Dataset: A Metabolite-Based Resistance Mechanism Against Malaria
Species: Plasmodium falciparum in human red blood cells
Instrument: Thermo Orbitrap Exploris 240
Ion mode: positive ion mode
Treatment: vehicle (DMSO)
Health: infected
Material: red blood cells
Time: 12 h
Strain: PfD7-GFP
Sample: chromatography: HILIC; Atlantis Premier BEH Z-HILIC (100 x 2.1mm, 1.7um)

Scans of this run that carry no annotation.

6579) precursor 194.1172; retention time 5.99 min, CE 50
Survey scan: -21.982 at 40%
58.0650 170
107.0490 150
135.0438 999
152.1846 84
194.1169 535

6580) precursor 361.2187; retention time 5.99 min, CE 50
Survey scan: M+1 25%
72.2468 999
78.5635 909
84.0444 957
93.6485 902
200.9341 998

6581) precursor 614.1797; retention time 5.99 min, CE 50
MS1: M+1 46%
104.9137 145
421.5041 131
495.1495 446
496.1535 657
555.1663 691
614.1812 999

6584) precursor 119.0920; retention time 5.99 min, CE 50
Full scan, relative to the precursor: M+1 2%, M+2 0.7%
58.0650 45
59.0685 59
59.0729 90
60.0762 120
119.0898 999

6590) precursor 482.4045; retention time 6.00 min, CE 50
83.2270 528
89.0596 999
158.9437 506
183.4900 612
286.4371 514

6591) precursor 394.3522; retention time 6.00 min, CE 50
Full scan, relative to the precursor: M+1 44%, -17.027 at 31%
108.0649 957
137.0970 945
148.9656 999
208.9497 896
296.6763 983

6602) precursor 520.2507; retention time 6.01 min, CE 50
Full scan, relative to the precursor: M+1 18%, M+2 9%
95.9700 824
197.2249 825
230.0222 926
364.2337 999

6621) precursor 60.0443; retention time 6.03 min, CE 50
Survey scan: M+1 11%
42.0338 17
43.0178 331
60.0443 999

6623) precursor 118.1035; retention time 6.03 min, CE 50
58.0650 426
59.0729 999

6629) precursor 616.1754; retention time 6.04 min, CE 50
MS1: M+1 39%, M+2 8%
467.0923 28
468.1033 48
469.1086 21
471.1282 19
481.1089 23
482.1184 78
483.1249 146
495.1278 21
496.1331 35
497.1416 514
498.1496 778
557.0519 23
557.1627 765
616.1755 999

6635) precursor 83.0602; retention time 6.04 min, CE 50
42.0338 999
83.0601 243

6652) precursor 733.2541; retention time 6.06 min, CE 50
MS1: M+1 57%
482.1165 42
483.1276 127
497.1435 301
498.1497 604
557.1644 683
616.1761 999

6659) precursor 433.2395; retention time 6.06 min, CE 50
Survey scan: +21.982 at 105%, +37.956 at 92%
62.9431 759
79.0903 750
147.1271 781
246.2045 999
389.9102 737

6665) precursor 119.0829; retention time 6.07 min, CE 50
58.0650 311
59.0685 458
59.0729 717
60.0762 999

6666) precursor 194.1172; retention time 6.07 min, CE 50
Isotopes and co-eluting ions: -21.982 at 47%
58.0652 329
107.0490 208
135.0437 999
194.1170 531

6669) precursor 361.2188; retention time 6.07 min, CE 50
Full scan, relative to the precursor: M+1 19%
56.9757 458
82.0048 451
84.0446 999
102.3479 378
200.4583 400

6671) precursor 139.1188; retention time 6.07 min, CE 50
47.0532 164
59.9223 169
92.1100 999
98.0967 180
121.0400 256

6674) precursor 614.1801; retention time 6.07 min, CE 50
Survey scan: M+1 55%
148.8620 110
374.7155 146
393.8898 146
495.1486 453
496.1537 742
510.4889 125
555.1686 866
614.1812 999

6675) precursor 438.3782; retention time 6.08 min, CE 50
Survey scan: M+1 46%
70.9344 849
74.0005 868
81.4102 907
84.6818 999
93.2268 799

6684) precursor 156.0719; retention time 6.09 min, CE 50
60.0565 999
63.0172 643
74.0968 116
109.0635 463
112.0526 143
130.0631 251
138.0490 307
156.0722 141

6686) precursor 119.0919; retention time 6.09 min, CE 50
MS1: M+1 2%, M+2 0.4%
58.0651 42
59.0685 61
59.0729 93
60.0762 125
119.0898 999

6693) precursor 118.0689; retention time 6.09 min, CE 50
58.0651 469
59.0729 999

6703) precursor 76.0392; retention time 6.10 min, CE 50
62.4834 759
76.0392 999

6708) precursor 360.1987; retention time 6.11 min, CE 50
54.0200 432
58.0651 508
91.0544 999
136.0326 452

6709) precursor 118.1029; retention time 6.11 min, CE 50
58.0650 447
59.0729 999

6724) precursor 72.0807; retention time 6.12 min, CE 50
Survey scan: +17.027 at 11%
55.0543 415
72.0806 999

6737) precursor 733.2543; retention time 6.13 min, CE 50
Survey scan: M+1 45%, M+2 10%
105.1414 48
124.9769 49
159.9377 57
165.8123 55
483.1276 110
497.1410 323
498.1505 595
557.1634 999
616.1766 898

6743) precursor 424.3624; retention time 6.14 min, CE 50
54.9964 920
75.8864 826
98.9870 879
118.0636 999
129.1401 798
157.1720 880
204.9916 931
225.8396 770

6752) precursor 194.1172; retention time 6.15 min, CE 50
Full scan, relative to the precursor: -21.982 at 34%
58.0652 330
107.0487 156
116.9948 123
135.0440 999
194.1172 536

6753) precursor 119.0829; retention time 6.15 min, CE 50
58.0651 357
59.0685 456
59.0729 651
60.0762 999

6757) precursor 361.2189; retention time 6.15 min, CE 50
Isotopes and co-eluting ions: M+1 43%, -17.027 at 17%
69.9804 924
125.9348 840
179.2296 999
201.8018 880

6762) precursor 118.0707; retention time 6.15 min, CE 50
58.0650 428
59.0729 999

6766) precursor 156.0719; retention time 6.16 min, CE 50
60.0565 999
63.0173 591
74.0965 58
77.0274 64
78.0667 44
89.0550 38
91.0397 97
101.0661 35
107.0657 154
109.0632 445
138.0481 243
156.0720 80

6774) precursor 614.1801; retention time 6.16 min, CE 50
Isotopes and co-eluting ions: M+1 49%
226.7830 129
237.1319 122
448.5037 137
481.1388 172
495.1465 360
496.1552 952
555.1671 712
614.1793 999

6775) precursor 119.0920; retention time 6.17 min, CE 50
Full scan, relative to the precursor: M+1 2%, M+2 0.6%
58.0651 46
59.0685 60
59.0729 92
60.0762 133
119.0898 999

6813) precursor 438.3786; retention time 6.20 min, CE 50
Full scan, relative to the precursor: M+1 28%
60.6955 586
65.7427 608
89.0600 999
94.5317 655
124.7423 627
255.0745 808

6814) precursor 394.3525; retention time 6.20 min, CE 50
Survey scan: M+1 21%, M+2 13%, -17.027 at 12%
71.9625 999
154.9837 851
169.9415 858
262.0395 884

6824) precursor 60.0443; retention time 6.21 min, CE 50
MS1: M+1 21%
42.0338 22
43.0178 379
43.0290 105
50.5054 11
60.0443 999

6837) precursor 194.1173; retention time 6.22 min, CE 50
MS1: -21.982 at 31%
58.0651 231
107.0491 241
135.0440 999
194.1175 518

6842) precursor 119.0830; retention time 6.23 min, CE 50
55.9964 67
58.0650 363
59.0684 391
59.0729 826
60.0762 999

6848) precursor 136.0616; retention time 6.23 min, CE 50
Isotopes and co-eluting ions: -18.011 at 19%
60.6059 73
136.0618 999

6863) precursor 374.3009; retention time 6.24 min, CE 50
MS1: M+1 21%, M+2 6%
55.4522 813
65.7965 999
66.2447 792
69.9888 748
71.1889 818
73.0449 803
132.5874 871
133.4219 830
170.7495 786
189.8460 809
195.4168 881

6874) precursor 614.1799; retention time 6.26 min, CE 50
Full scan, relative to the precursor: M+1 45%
75.9373 120
495.1507 492
496.1544 999
555.1660 641
591.2766 130
614.1741 884

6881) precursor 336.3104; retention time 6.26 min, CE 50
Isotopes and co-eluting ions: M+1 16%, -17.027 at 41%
52.2216 961
78.6782 829
82.9965 999
89.9360 843
94.5019 865
207.1277 979

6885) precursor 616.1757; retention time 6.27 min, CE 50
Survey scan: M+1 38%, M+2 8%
467.0946 27
468.1020 61
470.1153 17
481.1151 29
482.1191 82
483.1269 134
484.1376 18
496.1360 42
497.1421 508
498.1496 823
557.0490 19
557.1627 740
616.1759 999

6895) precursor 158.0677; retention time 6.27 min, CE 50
60.0565 999
65.0133 630
107.1428 428

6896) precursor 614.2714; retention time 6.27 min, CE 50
70.0492 118
121.1331 133
123.1307 132
124.8673 128
471.2891 133
480.1187 150
481.1333 174
495.1475 541
496.1548 999
507.9479 115
555.1658 994

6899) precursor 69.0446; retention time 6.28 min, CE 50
43.8510 158
61.4991 148
69.0448 999

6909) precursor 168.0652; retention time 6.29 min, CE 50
94.0655 236
122.0607 329
150.0553 870
168.0685 999

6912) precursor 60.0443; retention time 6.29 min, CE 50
42.0338 22
43.0178 366
43.0290 155
47.0280 8
60.0443 999

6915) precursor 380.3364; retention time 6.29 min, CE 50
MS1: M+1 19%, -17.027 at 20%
56.0716 846
67.1859 888
71.5102 859
75.9889 906
95.4651 999
196.5644 979

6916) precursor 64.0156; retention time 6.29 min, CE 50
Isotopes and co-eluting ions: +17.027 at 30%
50.5872 999
52.5285 928

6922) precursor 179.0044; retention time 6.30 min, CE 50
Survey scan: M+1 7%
95.1322 139
119.9916 620
179.0047 999

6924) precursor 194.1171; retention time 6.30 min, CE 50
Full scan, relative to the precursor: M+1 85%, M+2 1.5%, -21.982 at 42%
58.0651 259
107.0493 254
135.0440 999
194.1173 671

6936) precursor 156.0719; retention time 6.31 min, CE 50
60.0565 999
63.0173 599
77.0274 77
78.0672 41
89.0551 30
91.0398 54
107.0650 123
109.0631 492
111.0921 21
138.0484 340
156.0716 96

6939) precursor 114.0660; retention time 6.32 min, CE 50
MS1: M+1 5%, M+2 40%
44.0494 999
114.0660 949

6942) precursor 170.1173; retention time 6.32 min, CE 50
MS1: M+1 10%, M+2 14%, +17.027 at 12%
120.0192 814
170.1173 999

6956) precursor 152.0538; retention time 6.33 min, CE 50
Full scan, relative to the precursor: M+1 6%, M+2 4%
56.0496 999
63.0067 895
102.8657 355
106.0488 437
135.0287 339
137.0944 416

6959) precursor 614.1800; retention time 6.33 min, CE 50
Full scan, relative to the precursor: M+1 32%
486.2160 131
495.1461 507
496.1540 733
543.6983 133
555.1689 753
614.1808 999

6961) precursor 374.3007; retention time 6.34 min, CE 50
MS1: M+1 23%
56.5380 669
67.3523 716
68.2520 698
89.1672 867
138.4647 785
152.2210 715
321.6609 999
